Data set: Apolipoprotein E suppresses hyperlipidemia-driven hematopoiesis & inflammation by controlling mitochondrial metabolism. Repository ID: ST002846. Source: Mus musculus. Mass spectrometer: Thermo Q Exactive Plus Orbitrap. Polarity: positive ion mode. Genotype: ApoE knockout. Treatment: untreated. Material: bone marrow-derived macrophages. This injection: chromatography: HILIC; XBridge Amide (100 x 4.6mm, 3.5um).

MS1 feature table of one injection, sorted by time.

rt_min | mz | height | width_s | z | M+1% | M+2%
5.79 | 641.739 | 3.1e5 | 7 | - | - | -
5.79 | 651.411 | 3.1e5 | 10 | - | - | -
5.79 | 656.191 | 3.0e5 | 8 | 3 | 65 | -
5.79 | 641.517 | 2.9e5 | 8 | - | - | -
5.79 | 641.627 | 2.9e5 | 7 | - | - | -
5.79 | 651.189 | 2.7e5 | 10 | 3 | 81 | -
5.79 | 665.864 | 2.7e5 | 10 | 3 | 117 | -
5.79 | 656.080 | 2.5e5 | 5 | 3 | 144 | -
5.79 | 651.300 | 2.4e5 | 8 | 3 | 76 | -
5.79 | 631.844 | 2.4e5 | 8 | - | - | -
5.79 | 675.646 | 2.3e5 | 10 | 3 | 123 | -
5.79 | 646.296 | 2.1e5 | 8 | 3 | 125 | -
5.79 | 702.941 | 2.0e5 | 7 | - | - | -
5.79 | 636.846 | 1.8e5 | 7 | - | - | -
5.79 | 631.733 | 1.8e5 | 7 | 3 | 63 | -
5.79 | 680.928 | 1.8e5 | 10 | - | - | -
5.79 | 691.934 | 1.8e5 | 7 | - | - | -
5.79 | 626.951 | 1.7e5 | 5 | - | - | -
5.79 | 686.431 | 1.7e5 | 10 | - | - | -
5.79 | 675.424 | 1.7e5 | 5 | - | - | -
5.79 | 664.419 | 1.6e5 | 15 | - | - | -
5.79 | 646.854 | 1.6e5 | 7 | - | - | -
5.79 | 752.471 | 1.5e5 | 27 | - | - | -
5.79 | 697.438 | 1.4e5 | 15 | 2 | 55 | -
5.79 | 692.059 | 1.3e5 | 10 | - | - | -
5.79 | 631.956 | 1.3e5 | 10 | - | - | -
5.79 | 746.968 | 1.3e5 | 14 | - | - | -
5.79 | 736.086 | 1.2e5 | 10 | - | - | -
5.79 | 669.921 | 1.1e5 | 8 | - | - | -
5.79 | 703.189 | 1.0e5 | 14 | - | - | -
5.79 | 697.561 | 1.0e5 | 7 | - | - | -
5.79 | 747.217 | 1.0e5 | 10 | - | - | -
5.79 | 714.198 | 1.0e5 | 9 | - | - | -
5.79 | 719.451 | 9.7e4 | 12 | 3 | 133 | -
5.79 | 752.719 | 9.5e4 | 10 | - | - | -
5.79 | 779.984 | 9.4e4 | 14 | - | - | -
5.79 | 719.575 | 9.3e4 | 10 | - | - | -
5.79 | 724.954 | 9.0e4 | 14 | 2 | 100 | -
5.79 | 659.041 | 8.5e4 | 10 | - | - | -
5.79 | 670.173 | 8.1e4 | 7 | - | - | -
5.79 | 714.323 | 7.9e4 | 15 | - | - | -
5.79 | 746.842 | 7.8e4 | 15 | - | - | -
5.79 | 636.957 | 7.5e4 | 12 | - | - | -
5.79 | 735.960 | 7.4e4 | 7 | - | - | -
5.79 | 208.075 | 6.7e4 | 39 | - | - | -
5.79 | 708.818 | 6.1e4 | 12 | - | - | -
5.81 | 695.436 | 4.4e5 | 9 | - | - | -
5.81 | 670.978 | 4.2e5 | 10 | - | - | -
5.81 | 666.087 | 4.1e5 | 10 | - | - | -
5.81 | 671.090 | 3.8e5 | 10 | - | - | -
5.81 | 675.869 | 3.7e5 | 10 | - | - | -
5.81 | 685.764 | 3.4e5 | 12 | - | - | -
5.81 | 670.867 | 3.4e5 | 10 | 3 | 74 | -
5.81 | 695.548 | 3.4e5 | 9 | - | - | -
5.81 | 654.112 | 3.4e5 | 10 | - | - | -
5.81 | 665.974 | 3.3e5 | 7 | 3 | 81 | -
5.81 | 685.653 | 3.3e5 | 12 | - | - | -
5.81 | 661.195 | 3.3e5 | 12 | - | - | -
5.81 | 656.303 | 3.2e5 | 12 | - | - | -
5.81 | 680.872 | 3.1e5 | 9 | - | - | -
5.81 | 641.005 | 3.0e5 | 9 | - | - | -
5.81 | 705.219 | 3.0e5 | 9 | - | - | -
5.81 | 690.433 | 2.9e5 | 9 | 3 | 79 | -
5.81 | 680.651 | 2.9e5 | 12 | 3 | 82 | -
5.81 | 646.408 | 2.8e5 | 10 | - | - | -
5.81 | 700.216 | 2.8e5 | 9 | 3 | 73 | -
5.81 | 700.328 | 2.8e5 | 12 | - | - | -
5.81 | 685.542 | 2.8e5 | 12 | 3 | 73 | -
5.81 | 645.508 | 2.7e5 | 10 | - | - | -
5.81 | 695.325 | 2.6e5 | 10 | 3 | 69 | -
5.81 | 690.544 | 2.6e5 | 10 | - | - | -
5.81 | 640.805 | 2.6e5 | 9 | - | - | -
5.81 | 710.112 | 2.5e5 | 14 | - | - | -
5.81 | 705.331 | 2.4e5 | 10 | - | - | -
5.81 | 705.108 | 2.2e5 | 14 | 3 | 87 | -
5.81 | 636.503 | 2.2e5 | 12 | - | - | -
5.81 | 636.602 | 2.1e5 | 9 | - | - | -
5.81 | 720.007 | 2.1e5 | 12 | - | - | -
5.81 | 660.972 | 2.0e5 | 7 | 3 | 160 | -
5.81 | 715.003 | 1.9e5 | 12 | - | - | -
5.81 | 695.770 | 1.9e5 | 10 | - | - | -
5.81 | 661.528 | 1.8e5 | 8 | - | - | -
5.81 | 670.756 | 1.8e5 | 9 | - | - | -
5.81 | 661.418 | 1.8e5 | 14 | - | - | -
5.81 | 710.001 | 1.7e5 | 9 | 3 | 110 | -
5.81 | 695.214 | 1.6e5 | 14 | - | - | -
5.81 | 700.106 | 1.6e5 | 9 | 3 | 185 | -
5.81 | 671.314 | 1.6e5 | 12 | - | - | -
5.81 | 646.742 | 1.6e5 | 10 | - | - | -
5.81 | 690.322 | 1.6e5 | 10 | 3 | 159 | -
5.81 | 641.105 | 1.5e5 | 15 | - | - | -
5.81 | 641.850 | 1.4e5 | 10 | - | - | -
5.81 | 690.877 | 1.4e5 | 9 | - | - | -
5.81 | 705.555 | 1.3e5 | 10 | - | - | -
5.81 | 708.568 | 1.2e5 | 10 | - | - | -
5.81 | 636.903 | 1.2e5 | 8 | - | - | -
5.81 | 729.680 | 1.2e5 | 14 | - | - | -
5.81 | 640.704 | 1.2e5 | 14 | 2 | 118 | -
5.81 | 626.841 | 1.1e5 | 14 | - | - | -
5.81 | 725.010 | 1.1e5 | 9 | - | - | -
5.81 | 676.199 | 1.1e5 | 9 | - | - | -
5.81 | 636.305 | 1.1e5 | 10 | - | - | -
5.81 | 651.746 | 1.1e5 | 10 | - | - | -
5.81 | 709.888 | 1.0e5 | 10 | 3 | 194 | -
5.81 | 666.420 | 1.0e5 | 12 | - | - | -
5.81 | 650.111 | 1.0e5 | 8 | - | - | -
5.81 | 714.073 | 9.7e4 | 14 | - | - | -
5.81 | 730.331 | 9.2e4 | 15 | - | - | -
5.81 | 663.520 | 8.4e4 | 9 | - | - | -
5.81 | 758.097 | 7.0e4 | 19 | - | - | -
5.81 | 774.607 | 5.7e4 | 14 | - | - | -
5.84 | 658.515 | 4.8e5 | 7 | - | - | -
5.84 | 671.723 | 4.2e5 | 9 | - | - | -
5.84 | 667.421 | 4.0e5 | 12 | - | - | -
5.84 | 663.018 | 3.7e5 | 9 | - | - | -
5.84 | 649.710 | 3.5e5 | 10 | - | - | -
5.84 | 645.307 | 3.4e5 | 9 | - | - | -
5.84 | 680.428 | 3.4e5 | 10 | 3 | 91 | -
5.84 | 645.408 | 3.3e5 | 9 | - | - | -
5.84 | 667.221 | 3.2e5 | 9 | - | - | -
5.84 | 662.817 | 3.1e5 | 9 | - | - | -
5.84 | 658.716 | 3.1e5 | 9 | - | - | -
5.84 | 649.611 | 3.0e5 | 9 | - | - | -
5.84 | 654.013 | 2.9e5 | 9 | 2 | 55 | -
5.84 | 667.522 | 2.9e5 | 10 | - | - | -
5.84 | 662.918 | 2.8e5 | 12 | - | - | -
5.84 | 671.823 | 2.8e5 | 12 | - | - | -
5.84 | 654.213 | 2.8e5 | 10 | - | - | -
5.84 | 676.124 | 2.8e5 | 14 | - | - | -
5.84 | 636.402 | 2.6e5 | 10 | 3 | 117 | -
5.84 | 640.905 | 2.5e5 | 12 | 2 | 57 | -
5.84 | 685.030 | 2.3e5 | 9 | - | - | -
5.84 | 715.115 | 2.3e5 | 12 | - | - | -
5.84 | 662.717 | 2.3e5 | 7 | - | - | -
5.84 | 631.998 | 2.2e5 | 9 | - | - | -
5.84 | 671.924 | 2.2e5 | 9 | - | - | -
5.84 | 645.207 | 2.2e5 | 10 | 2 | 40 | -
5.84 | 689.434 | 2.2e5 | 10 | - | - | -
5.84 | 663.118 | 2.1e5 | 10 | - | - | -
5.84 | 693.836 | 2.1e5 | 12 | - | - | -
5.84 | 676.227 | 2.0e5 | 9 | - | - | -
5.84 | 645.106 | 2.0e5 | 9 | 2 | 83 | -
5.84 | 714.892 | 2.0e5 | 9 | 3 | 73 | -
5.84 | 649.510 | 1.9e5 | 14 | 2 | 88 | -
5.84 | 724.787 | 1.9e5 | 7 | - | - | -
5.84 | 685.131 | 1.9e5 | 10 | - | - | -
5.84 | 649.911 | 1.9e5 | 12 | - | - | -
5.84 | 680.625 | 1.7e5 | 9 | - | - | -
5.84 | 636.702 | 1.7e5 | 7 | - | - | -
5.84 | 632.301 | 1.7e5 | 9 | - | - | -
5.84 | 744.464 | 1.7e5 | 14 | - | - | -
5.84 | 671.521 | 1.7e5 | 9 | 2 | 91 | -
5.84 | 689.532 | 1.6e5 | 10 | - | - | -
5.84 | 702.640 | 1.6e5 | 7 | - | - | -
5.84 | 667.120 | 1.5e5 | 7 | - | - | -
5.84 | 627.698 | 1.5e5 | 7 | - | - | -
5.84 | 658.816 | 1.5e5 | 12 | - | - | -
5.84 | 739.574 | 1.5e5 | 7 | - | - | -
5.84 | 653.912 | 1.5e5 | 15 | 2 | 130 | -
5.84 | 636.625 | 1.4e5 | 8 | - | - | -
5.84 | 658.915 | 1.3e5 | 12 | - | - | -
5.84 | 752.594 | 1.2e5 | 9 | - | - | -
5.84 | 729.791 | 1.1e5 | 9 | - | - | -
5.84 | 763.475 | 1.1e5 | 14 | - | - | -
5.84 | 623.294 | 1.1e5 | 7 | - | - | -
5.84 | 684.731 | 1.0e5 | 7 | - | - | -
5.84 | 627.897 | 1.0e5 | 7 | - | - | -
5.84 | 769.103 | 9.5e4 | 12 | - | - | -
5.84 | 739.686 | 9.5e4 | 10 | - | - | -
5.84 | 672.124 | 9.4e4 | 12 | - | - | -
5.84 | 702.740 | 8.5e4 | 9 | - | - | -
5.84 | 758.347 | 7.8e4 | 9 | - | - | -
5.87 | 658.415 | 4.1e5 | 9 | - | - | -
5.87 | 649.811 | 3.0e5 | 12 | - | - | -
5.87 | 671.622 | 2.5e5 | 12 | - | - | -
5.87 | 667.321 | 2.5e5 | 10 | - | - | -
5.87 | 676.024 | 2.5e5 | 12 | - | - | -
5.87 | 684.930 | 2.3e5 | 14 | 2 | 104 | -
5.87 | 654.313 | 2.3e5 | 9 | - | - | -
5.87 | 684.829 | 1.9e5 | 7 | - | - | -
5.87 | 698.238 | 1.8e5 | 10 | - | - | -
5.87 | 680.728 | 1.8e5 | 9 | - | - | -
5.87 | 724.899 | 1.8e5 | 9 | - | - | -
5.87 | 680.327 | 1.7e5 | 7 | - | - | -
5.87 | 702.540 | 1.6e5 | 12 | - | - | -
5.87 | 693.936 | 1.6e5 | 7 | - | - | -
5.87 | 693.636 | 1.5e5 | 9 | - | - | -
5.87 | 632.400 | 1.4e5 | 9 | - | - | -
5.87 | 707.044 | 1.3e5 | 7 | - | - | -
5.87 | 739.460 | 1.2e5 | 24 | - | - | -
5.87 | 734.458 | 9.1e4 | 27 | - | - | -
5.87 | 711.445 | 9.1e4 | 10 | - | - | -
5.87 | 796.618 | 8.6e4 | 12 | - | - | -
5.87 | 627.597 | 8.5e4 | 10 | - | - | -
5.87 | 744.580 | 7.2e4 | 7 | - | - | -
5.90 | 689.333 | 2.2e5 | 7 | - | - | -
5.90 | 190.144 | 1.8e5 | 10 | - | - | -
5.90 | 698.138 | 1.6e5 | 9 | - | - | -
5.90 | 694.036 | 1.3e5 | 7 | - | - | -
5.90 | 698.339 | 1.0e5 | 9 | - | - | -
